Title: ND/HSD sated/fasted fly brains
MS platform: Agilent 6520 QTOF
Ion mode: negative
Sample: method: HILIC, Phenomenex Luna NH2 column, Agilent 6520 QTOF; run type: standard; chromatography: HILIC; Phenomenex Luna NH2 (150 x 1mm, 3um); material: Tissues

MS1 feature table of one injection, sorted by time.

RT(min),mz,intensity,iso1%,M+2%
18.85,455.836,1.3e3,-,-
18.85,415.875,1.2e3,-,-
18.85,612.786,1.2e3,-,-
18.85,519.849,1.1e3,-,-
18.85,413.872,1.0e3,-,-
18.85,499.840,7.6e2,-,-
18.85,209.932,6.4e2,-,-
18.85,114.929,5.3e2,-,-
18.85,984.005,5.2e2,-,-
18.87,490.801,1.3e3,-,-
18.87,554.817,8.3e2,-,-
18.87,176.929,6.9e2,-,-
18.87,560.806,6.2e2,-,-
18.89,399.860,1.2e3,-,-
18.89,365.988,1.1e3,-,-
18.89,372.864,8.8e2,-,-
18.89,138.937,7.8e2,-,-
18.89,371.866,7.4e2,-,-
18.89,174.059,5.9e2,-,-
18.89,186.971,5.7e2,-,-
18.90,255.233,1.2e3,-,-
18.90,416.874,1.0e3,-,-
18.90,655.794,8.0e2,-,-
18.90,330.916,7.2e2,-,-
18.90,682.791,7.0e2,52,-
18.90,432.832,5.5e2,-,-
18.92,260.919,1.0e3,-,-
18.92,435.086,7.0e2,-,-
18.92,342.997,7.0e2,-,-
18.92,672.749,5.8e2,-,-
18.92,708.778,5.2e2,-,-
18.92,122.031,5.1e2,-,-
18.94,132.938,1.2e3,-,-
18.94,311.909,8.2e2,-,-
18.94,537.805,7.8e2,-,-
18.94,112.938,5.9e2,-,-
18.95,380.906,8.1e2,-,-
18.95,283.268,7.4e2,-,-
18.99,253.034,5.3e2,-,-
18.99,794.007,5.2e2,-,-
